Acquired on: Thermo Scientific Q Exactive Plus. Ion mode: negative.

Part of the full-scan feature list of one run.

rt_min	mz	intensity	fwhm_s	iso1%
14.59	297.2436	8.5e4	4	18
14.59	163.1126	2.4e5	2	9
14.59	424.2491	1.2e5	2	-
14.60	549.2869	3.4e5	11	31
14.60	497.2182	7.8e4	3	31
14.61	473.3120	3.8e5	5	29
14.61	566.3156	2.3e5	9	38
14.61	512.3227	1.8e5	7	35
14.61	963.6436	8.8e4	7	65
14.62	588.2977	2.7e5	12	-
14.62	481.3352	9.6e4	8	28
14.62	481.3278	8.5e4	8	-
14.63	106.0410	5.8e5	3	-
14.63	327.2904	2.5e5	3	19
14.63	251.9482	1.6e5	37	-
14.64	202.9084	1.1e5	14	-
14.66	196.0364	2.3e5	5	9
14.67	303.2329	8.8e4	3	26
14.69	639.4951	6.9e5	9	40
14.69	415.3218	1.4e5	5	33
14.69	762.5956	9.4e4	11	52
14.69	112.9878	7.5e4	3	-
14.70	505.2631	1.4e5	6	35
14.73	107.0363	1.0e5	3	-
14.73	585.3434	7.8e4	2	41
14.74	607.3850	8.5e4	3	37
14.75	116.9209	2.7e5	33	-
14.75	329.2487	8.5e4	2	24
14.76	635.5004	7.1e4	10	45
14.78	106.0410	8.4e5	2	-
14.78	101.9808	2.4e5	6	-
14.80	116.9209	3.8e5	15	-
14.80	379.1583	3.2e5	3	25
14.80	101.9337	2.8e5	4	7
14.80	132.8679	1.2e5	8	-
14.80	596.4897	1.1e5	9	35
14.80	398.1323	8.1e4	3	22
14.81	169.0256	5.5e5	4	-
14.82	146.9660	9.6e4	6	-
14.84	99.9258	2.9e5	60	-
14.84	473.3122	1.2e5	4	31
14.84	512.3233	1.3e5	3	29
14.85	431.3168	9.6e4	3	33
14.86	429.1951	3.0e5	2	26
14.87	383.3531	6.4e5	7	24
14.87	365.2465	3.3e5	2	20
14.87	475.3430	3.1e5	2	32
14.87	559.4732	2.6e5	26	44
14.87	397.2265	2.5e5	4	21
14.87	586.5054	1.2e5	4	38
14.87	279.2331	1.1e5	3	20
14.87	628.5522	1.1e5	4	41
14.87	541.3207	1.0e5	6	33
14.88	354.3015	1.3e5	3	23
14.88	479.3589	1.2e5	3	27
14.89	503.2142	1.4e5	4	36
14.89	625.5163	9.0e4	8	46
14.89	584.2205	8.6e4	4	36
14.90	606.2412	6.2e5	4	45
14.90	667.5631	8.2e4	15	-
14.91	367.2642	7.2e4	3	29
14.93	299.2592	1.2e5	3	22
14.96	421.1904	1.1e5	6	27
14.96	375.1848	2.7e5	6	21
14.96	483.2790	1.2e5	5	32
14.96	767.5538	7.4e4	6	49
14.96	577.4836	7.4e4	13	34
14.96	505.2994	7.1e4	5	26
14.98	169.0255	4.7e5	19	-
14.98	461.3636	1.2e5	3	34
15.00	139.9446	8.2e4	21	-
15.02	441.2528	7.2e4	5	21
15.05	258.9949	7.1e4	20	-
15.06	298.0058	1.3e5	19	12
15.06	173.9785	9.6e4	20	-
15.07	113.9889	8.3e4	93	-
15.08	191.0075	3.0e5	20	-
15.08	116.9208	2.4e5	4	-
15.08	168.9867	1.1e5	20	-
15.09	101.9808	3.6e5	20	-
15.10	368.3170	1.3e5	2	25
15.12	146.9660	1.4e5	19	-
15.13	495.3152	7.1e4	10	32
15.15	666.2078	7.2e4	4	48
15.16	106.0410	7.3e5	2	5
15.16	445.3322	7.1e4	3	29
15.18	481.1572	2.0e5	3	33
15.18	299.2592	9.0e4	8	20
15.18	520.1681	7.7e4	3	35
15.20	372.3119	4.0e5	4	24
15.20	411.3229	1.1e5	3	26
15.22	169.0255	5.8e5	4	7
15.22	362.2831	3.0e5	2	-
15.22	389.3020	2.6e5	1	21
15.22	98.9391	1.6e5	2	-
15.22	364.2801	8.6e4	1	26
15.23	355.3217	4.7e5	2	24
15.23	134.8947	2.1e5	51	-
15.23	339.2540	1.3e5	3	20
15.23	132.8678	9.9e4	8	-
15.23	627.1967	9.6e4	2	42
15.23	135.9709	7.1e4	16	-
15.24	231.9316	6.2e5	5	-
15.24	355.1582	4.4e5	5	21
15.24	101.9337	4.2e5	11	6
15.24	145.9236	3.2e5	16	-
15.24	99.9258	3.1e5	17	8
15.24	394.3324	3.0e5	4	26
15.24	293.1794	2.6e5	4	13
15.24	586.5051	2.3e5	4	40
15.24	557.4574	2.0e5	5	41
15.24	383.3530	1.9e5	4	27
15.24	699.5204	1.4e5	11	-
15.24	187.9418	1.3e5	5	-
15.24	142.9289	1.2e5	16	-
15.24	117.9190	1.1e5	11	-
15.24	117.9286	1.1e5	5	8
15.24	102.9319	1.1e5	6	-
15.24	509.2884	1.0e5	4	21
15.24	475.3277	9.6e4	3	22
15.24	594.3956	8.7e4	4	36
15.24	433.3451	8.5e4	11	27
15.24	377.2728	7.8e4	4	23
15.24	305.2485	7.3e4	3	-
15.24	463.3429	7.2e4	3	35
15.25	116.9208	4.8e5	12	7
15.25	255.2330	3.4e5	3	19
15.25	339.1998	2.9e5	4	19
15.25	465.3043	2.2e5	4	31
15.25	113.9261	2.1e5	6	-
15.25	616.5155	2.0e5	4	36
15.25	265.1479	2.0e5	4	14
15.25	311.1687	1.2e5	4	19
15.25	493.3357	1.1e5	3	30
15.25	301.2385	9.0e4	3	-
15.25	555.4417	8.0e4	5	40
15.25	457.3686	7.7e4	3	34
15.27	481.1570	3.2e5	2	32
15.27	145.0516	1.3e5	2	-
15.27	131.0360	1.2e5	3	-
15.27	128.0353	1.1e5	5	-
15.27	719.5467	1.4e5	9	45
15.28	462.3713	1.0e5	2	32
15.30	84.9907	2.3e5	4	-
15.31	124.0015	2.5e5	3	4
15.31	101.9808	1.6e5	3	-
15.31	191.0075	1.1e5	3	-
15.31	146.9659	1.1e5	3	-
15.31	270.9426	7.6e4	4	-
15.32	106.0410	8.9e5	2	-
15.32	145.0517	7.6e4	3	-
15.34	107.0363	8.6e4	4	-
15.36	673.5409	4.0e5	7	54
15.36	381.1739	3.3e5	3	25
15.36	113.9262	2.0e5	5	-
15.36	265.1480	1.8e5	3	11
15.36	339.1999	1.8e5	3	23
15.36	573.4525	1.5e5	4	55
15.36	293.1794	1.4e5	3	17
15.36	98.9391	1.2e5	8	-
15.36	647.4891	1.1e5	4	43
15.36	383.3531	8.4e4	3	29
15.36	337.2055	7.4e4	3	-
15.36	609.5090	7.3e4	4	38
15.36	281.2486	2.6e5	3	23
15.36	527.3355	9.8e4	3	35
15.36	475.3429	7.1e4	3	35
15.37	327.2541	1.7e5	3	23
15.38	544.3644	1.0e5	2	36
15.39	183.9344	3.8e5	15	-
15.39	758.5794	9.9e4	3	47
15.39	124.0015	1.7e5	2	-
15.39	101.9808	8.3e4	2	-
15.39	191.0075	8.2e4	2	-
15.42	113.9262	1.8e5	6	-
15.43	541.3204	1.3e5	3	37
15.43	131.0361	9.0e4	3	-
15.43	483.3150	8.3e4	4	29
15.43	571.4367	7.3e4	3	37
15.44	337.2055	2.2e5	5	19
15.44	591.4630	9.8e4	4	38
15.45	90.0097	1.9e5	3	-
15.45	393.2777	1.5e5	2	18
15.46	457.2261	9.4e4	2	-
15.47	107.0363	1.6e5	2	-
15.47	145.0520	1.6e5	2	-
15.47	131.0363	1.5e5	2	6
15.47	130.0410	7.0e4	3	-
15.49	169.0255	4.6e5	5	-
15.50	124.0015	2.5e5	7	4
15.50	84.9907	1.4e5	3	-
15.50	101.9808	9.1e4	7	-
15.52	145.0517	1.3e5	2	7
15.52	90.0097	1.2e5	2	-
15.52	131.0360	1.1e5	2	-
15.52	83.0251	1.0e5	2	-
15.52	107.0363	8.3e4	2	-
15.52	116.0253	7.4e4	2	-
15.53	169.0255	4.8e5	3	-
15.53	191.0075	1.2e5	10	-
